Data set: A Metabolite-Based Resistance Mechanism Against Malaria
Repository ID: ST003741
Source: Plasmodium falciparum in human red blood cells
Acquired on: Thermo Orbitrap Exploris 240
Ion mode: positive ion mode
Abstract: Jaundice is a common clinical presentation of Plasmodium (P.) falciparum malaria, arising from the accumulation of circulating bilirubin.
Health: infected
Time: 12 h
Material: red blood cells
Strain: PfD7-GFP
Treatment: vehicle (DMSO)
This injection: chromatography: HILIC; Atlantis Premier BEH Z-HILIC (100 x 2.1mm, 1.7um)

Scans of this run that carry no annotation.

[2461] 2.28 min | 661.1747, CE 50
VS 50-100%: [485.143 / 498.150 / 557.163 / 558.168 / 617.182]
S 20-50%: [483.129 / 484.133 / 497.143 / 499.156 / 544.157 / 616.178]
M 5-20%: [88.913 / 91.886 / 352.192]

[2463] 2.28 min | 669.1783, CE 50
VS 50-100%: [498.153 / 557.160 / 616.175]
S 20-50%: [601.405]

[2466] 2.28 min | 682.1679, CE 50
VS 50-100%: [139.090 / 292.086 / 303.044 / 519.143 / 598.674]

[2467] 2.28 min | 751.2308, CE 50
VS 50-100%: [497.142 / 498.149 / 557.163 / 616.176]
M 5-20%: [207.957 / 317.198 / 322.327 / 333.815 / 483.132]

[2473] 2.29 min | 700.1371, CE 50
VS 50-100%: [89.761 / 211.256 / 261.353 / 295.720 / 498.150]

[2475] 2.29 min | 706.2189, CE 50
VS 50-100%: [498.148 / 557.167 / 616.176]
S 20-50%: [484.497 / 497.137]
M 5-20%: [184.780]

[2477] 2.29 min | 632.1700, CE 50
VS 50-100%: [632.169]
S 20-50%: [485.140 / 572.143 / 573.157 / 603.169]
M 5-20%: [248.053 / 298.091 / 356.999 / 456.097 / 470.121]

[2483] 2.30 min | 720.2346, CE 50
VS 50-100%: [557.164 / 616.181]
S 20-50%: [110.962 / 122.964 / 270.140 / 498.157 / 539.761 / 550.422]
M 5-20%: [199.040]

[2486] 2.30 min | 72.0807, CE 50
VS 50-100%: [72.081]
M 5-20%: [49.057]

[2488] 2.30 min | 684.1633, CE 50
VS 50-100%: [521.140 / 594.169]
M 5-20%: [497.139 / 498.150 / 535.150 / 550.180 / 562.171 / 579.146 / 612.177 / 638.155 / 638.769 / 656.171]
W 0-5%: [73.047]

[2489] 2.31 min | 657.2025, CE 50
VS 50-100%: [70.563 / 95.403 / 125.123 / 149.399 / 180.276 / 242.477 / 407.507 / 616.166]

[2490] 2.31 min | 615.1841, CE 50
VS 50-100%: [496.150 / 497.156 / 556.170 / 615.184]
M 5-20%: [481.130 / 482.132 / 495.141 / 498.150 / 555.166 / 557.163]
W 0-5%: [466.104 / 467.108 / 468.114 / 480.120 / 483.132 / 497.250]

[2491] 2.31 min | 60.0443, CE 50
VS 50-100%: [60.044]
S 20-50%: [43.018]
W 0-5%: [42.034]

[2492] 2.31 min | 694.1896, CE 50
VS 50-100%: [498.150 / 557.161 / 616.176]
S 20-50%: [497.142]
M 5-20%: [110.004 / 350.783 / 483.122 / 673.940]

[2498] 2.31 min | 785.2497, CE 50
VS 50-100%: [498.150 / 557.164 / 616.177]
S 20-50%: [497.143]
M 5-20%: [116.025 / 360.916 / 483.125]

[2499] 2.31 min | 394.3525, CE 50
VS 50-100%: [52.993 / 129.029 / 228.421 / 295.421 / 394.348]

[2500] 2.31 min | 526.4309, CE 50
VS 50-100%: [89.060 / 134.049 / 163.171]
S 20-50%: [238.934]

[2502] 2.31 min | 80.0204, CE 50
VS 50-100%: [62.014 / 63.998 / 65.001 / 80.020]
S 20-50%: [57.068 / 64.997 / 67.980]

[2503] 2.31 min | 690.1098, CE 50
VS 50-100%: [557.163 / 616.177]
S 20-50%: [81.110 / 497.144]

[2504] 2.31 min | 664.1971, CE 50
VS 50-100%: [500.130 / 501.142 / 559.144 / 619.164 / 633.179]
S 20-50%: [496.267 / 552.336 / 560.151 / 618.163]

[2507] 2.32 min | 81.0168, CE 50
VS 50-100%: [81.017]
S 20-50%: [65.993]
M 5-20%: [63.007]
W 0-5%: [45.704 / 54.870]

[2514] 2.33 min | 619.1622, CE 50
VS 50-100%: [500.152 / 501.153 / 560.170]
S 20-50%: [499.151]
M 5-20%: [470.105 / 483.120 / 484.121 / 485.127 / 486.131 / 498.146 / 558.164 / 559.167]
W 0-5%: [79.900 / 79.913 / 457.107 / 473.127 / 555.511 / 601.142]

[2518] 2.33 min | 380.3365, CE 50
VS 50-100%: [98.132 / 100.124 / 195.226 / 225.240]

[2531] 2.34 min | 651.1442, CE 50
VS 50-100%: [497.142 / 615.167]
S 20-50%: [482.118 / 483.126 / 498.150 / 542.146 / 557.164 / 651.150]
M 5-20%: [112.057 / 204.101 / 222.787 / 351.691 / 468.106 / 481.103 / 541.130]

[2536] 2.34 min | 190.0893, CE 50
VS 50-100%: [88.021 / 97.732]

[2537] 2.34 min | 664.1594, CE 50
VS 50-100%: [500.131 / 559.145 / 618.155 / 619.161 / 633.181]
S 20-50%: [154.194 / 162.946 / 261.301 / 327.076 / 328.082 / 496.267 / 499.118 / 501.139 / 547.145 / 560.151]

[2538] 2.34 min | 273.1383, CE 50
VS 50-100%: [84.064 / 156.191 / 167.073 / 180.081 / 273.137]

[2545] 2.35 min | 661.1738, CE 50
VS 50-100%: [498.148 / 557.166 / 558.169 / 617.178]
S 20-50%: [94.880 / 484.128 / 485.146 / 497.140 / 499.151 / 544.156 / 616.181]
M 5-20%: [394.244 / 498.069]

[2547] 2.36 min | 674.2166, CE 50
VS 50-100%: [155.153 / 499.150 / 509.007 / 558.161 / 617.187]

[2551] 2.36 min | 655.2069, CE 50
VS 50-100%: [72.927 / 104.728 / 111.494 / 113.306 / 443.856]

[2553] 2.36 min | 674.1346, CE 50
VS 50-100%: [497.143 / 557.167 / 616.176]
S 20-50%: [268.084 / 491.558 / 498.153 / 521.139]
M 5-20%: [87.012 / 89.948]

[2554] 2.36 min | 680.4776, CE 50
VS 50-100%: [76.044 / 106.476 / 109.661 / 241.521 / 293.483]

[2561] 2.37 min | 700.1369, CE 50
VS 50-100%: [94.869 / 417.749 / 441.465 / 459.768 / 462.058 / 610.141 / 675.745]

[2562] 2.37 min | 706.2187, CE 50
VS 50-100%: [557.165 / 616.173]
S 20-50%: [498.148]
M 5-20%: [122.101]

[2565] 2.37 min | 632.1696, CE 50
VS 50-100%: [632.173]
S 20-50%: [485.142 / 486.148 / 544.154 / 572.153 / 573.161 / 603.177 / 614.156]
M 5-20%: [470.009 / 471.128 / 514.146]

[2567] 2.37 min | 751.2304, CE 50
VS 50-100%: [498.149 / 557.160 / 616.178]
S 20-50%: [497.144]
M 5-20%: [94.912 / 114.069 / 259.752 / 286.114 / 483.124 / 505.345]

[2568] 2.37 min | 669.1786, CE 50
VS 50-100%: [557.168 / 616.178]
S 20-50%: [89.990 / 222.843 / 230.015 / 473.239 / 497.151 / 498.152 / 526.385 / 581.912]

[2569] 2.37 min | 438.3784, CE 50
VS 50-100%: [66.707 / 73.828 / 89.060 / 102.260 / 137.615 / 141.651 / 168.741 / 237.556]

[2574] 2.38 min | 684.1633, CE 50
VS 50-100%: [521.140 / 594.167]
M 5-20%: [483.115 / 498.152 / 499.160 / 535.152 / 550.179 / 562.165 / 579.150 / 612.173 / 638.160 / 656.172]
W 0-5%: [82.024 / 497.144]

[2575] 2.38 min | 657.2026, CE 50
VS 50-100%: [88.062 / 113.059 / 145.186 / 490.154 / 616.178]

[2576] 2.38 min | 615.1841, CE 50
VS 50-100%: [496.150 / 497.156 / 556.171 / 615.184]
M 5-20%: [481.125 / 482.131 / 495.146 / 498.149 / 555.167 / 557.162]
W 0-5%: [466.102 / 467.110 / 468.117 / 469.128 / 480.119 / 483.135 / 556.283]

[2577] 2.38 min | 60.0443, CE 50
VS 50-100%: [60.044]
S 20-50%: [43.018]
W 0-5%: [42.034]

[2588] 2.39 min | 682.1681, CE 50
VS 50-100%: [93.957 / 304.901 / 307.090 / 512.034 / 519.149 / 655.870]

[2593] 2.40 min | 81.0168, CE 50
VS 50-100%: [81.017]
S 20-50%: [65.993]
M 5-20%: [63.006]
W 0-5%: [54.034]

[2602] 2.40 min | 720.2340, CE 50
VS 50-100%: [498.148 / 557.161 / 616.175]
S 20-50%: [426.692 / 497.142 / 532.632 / 577.691]

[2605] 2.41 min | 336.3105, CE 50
VS 50-100%: [54.918 / 70.094 / 75.989]

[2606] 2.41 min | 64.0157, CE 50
VS 50-100%: [40.260 / 59.926 / 61.948]

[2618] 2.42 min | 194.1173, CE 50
VS 50-100%: [135.044 / 194.117]
S 20-50%: [58.065 / 107.050]

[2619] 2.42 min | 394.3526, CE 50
VS 50-100%: [70.011 / 189.676 / 394.347]

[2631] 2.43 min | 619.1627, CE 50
VS 50-100%: [500.151 / 501.151 / 560.169]
S 20-50%: [498.143 / 499.150]
M 5-20%: [469.094 / 470.110 / 471.107 / 483.121 / 484.125 / 485.128 / 486.132 / 558.164 / 559.167]
W 0-5%: [153.924]

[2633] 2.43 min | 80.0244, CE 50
VS 50-100%: [80.025]
M 5-20%: [65.001]
